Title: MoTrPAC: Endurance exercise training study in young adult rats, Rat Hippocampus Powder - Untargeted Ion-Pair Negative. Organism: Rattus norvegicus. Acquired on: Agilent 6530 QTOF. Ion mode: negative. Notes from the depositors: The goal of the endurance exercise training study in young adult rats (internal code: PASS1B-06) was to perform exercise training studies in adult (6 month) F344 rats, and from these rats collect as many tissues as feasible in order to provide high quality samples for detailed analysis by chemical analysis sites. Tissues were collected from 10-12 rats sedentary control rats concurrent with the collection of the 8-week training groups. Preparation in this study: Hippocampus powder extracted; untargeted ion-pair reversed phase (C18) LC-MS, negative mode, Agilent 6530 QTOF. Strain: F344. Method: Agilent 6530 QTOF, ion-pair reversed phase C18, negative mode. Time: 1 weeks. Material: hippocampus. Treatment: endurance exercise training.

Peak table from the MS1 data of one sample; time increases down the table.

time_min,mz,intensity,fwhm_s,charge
0.18,618.919,1.1e3,47,-
0.22,340.994,1.1e3,15,-
0.23,558.964,1.3e3,26,-
0.23,362.291,1.2e3,5,-
0.28,214.183,1.6e3,13,-
0.30,61.989,1.9e3,15,-
0.32,59.015,2.6e3,14,-
0.32,310.202,1.7e3,7,-
0.32,119.036,1.4e3,7,-
0.37,574.956,1.3e3,7,-
0.40,616.920,1.3e3,30,-
0.42,510.932,1.2e3,22,-
0.43,214.181,1.1e3,18,-
0.48,658.939,1.1e3,27,-
0.48,680.957,1.0e3,21,-
0.67,574.957,1.1e3,11,-
0.73,562.985,1.0e3,30,-
0.73,632.885,1.0e3,18,-
0.77,552.889,1.1e3,7,-
0.77,518.949,1.1e3,23,-
0.78,616.932,1.4e3,12,-
0.78,600.953,1.2e3,32,-
0.80,522.971,1.6e3,7,-
0.82,546.990,1.1e3,16,-
0.82,476.964,1.0e3,31,-
0.88,680.960,1.3e3,16,-
0.90,510.937,1.3e3,30,-
0.90,392.965,1.1e3,17,-
0.93,552.883,1.1e3,4,-
0.93,299.006,1.0e3,20,-
0.98,116.929,2.4e3,11,-
0.98,592.940,1.4e3,45,-
1.02,1062.959,3.4e3,8,-
1.02,1126.956,2.7e3,4,-
1.02,1144.950,2.6e3,8,-
1.02,569.026,2.2e3,4,-
1.03,813.049,2.9e3,10,-
1.03,1037.933,2.5e3,13,-
1.03,1185.937,2.1e3,5,-
1.03,852.905,1.6e3,4,-
1.05,748.026,3.8e3,10,-
1.07,1149.942,1.9e3,9,-
1.08,397.004,4.5e3,4,-
1.08,840.994,4.4e3,4,-
1.10,283.047,4.6e3,5,-
1.10,480.015,3.8e3,5,-
1.10,299.022,3.2e3,4,-
1.10,690.955,2.9e3,6,-
1.10,241.009,2.4e3,5,-
1.12,1107.882,4.9e3,6,-
1.12,940.863,4.6e3,6,-
1.12,354.966,4.4e3,5,-
1.12,405.024,4.2e3,6,-
1.12,1024.440,3.3e3,4,1
1.12,1065.442,2.9e3,4,2
1.12,864.986,2.8e3,6,-
1.12,1114.427,2.8e3,4,-
1.12,1189.436,2.7e3,8,-
1.12,933.942,2.6e3,6,-
1.12,1049.949,2.6e3,8,-
1.12,1181.929,2.5e3,10,-
1.12,1147.447,2.5e3,7,2
1.12,941.926,2.5e3,4,-
1.12,684.998,2.4e3,4,-
1.12,925.946,2.3e3,10,-
1.12,783.060,2.0e3,6,-
1.13,1178.901,4.9e3,4,-
1.13,1131.918,4.8e3,7,-
1.13,1195.936,4.8e3,5,-
1.13,928.883,4.8e3,8,-
1.13,1098.944,4.6e3,5,1
1.13,1107.931,4.5e3,8,-
1.13,1146.929,4.5e3,7,1
1.13,1048.898,4.4e3,5,-
1.13,1197.936,4.3e3,7,-
1.13,863.993,4.2e3,5,-
1.13,1172.412,4.2e3,4,-
1.13,982.939,4.2e3,6,-
1.13,1115.435,4.1e3,4,2
1.13,1180.403,3.9e3,4,-
1.13,1015.945,3.9e3,8,-
1.13,1074.429,3.7e3,7,-
1.13,1048.959,3.4e3,9,-
1.13,950.911,3.4e3,5,-
1.13,1196.440,3.2e3,6,2
1.13,1057.452,3.1e3,6,-
1.13,1047.900,3.0e3,4,-
1.13,1091.031,2.9e3,6,-
1.13,995.919,2.9e3,4,-
1.13,934.941,2.8e3,5,-
1.13,1175.917,2.8e3,10,-
1.13,1033.430,2.7e3,6,2
1.13,1081.420,2.7e3,4,-
1.13,1109.000,2.7e3,5,-
1.13,1155.441,2.6e3,6,-
1.13,1038.850,2.6e3,5,-
1.13,984.930,2.6e3,5,-
1.13,1124.854,2.6e3,5,-
1.13,701.052,2.4e3,6,-
1.13,881.039,2.2e3,5,-
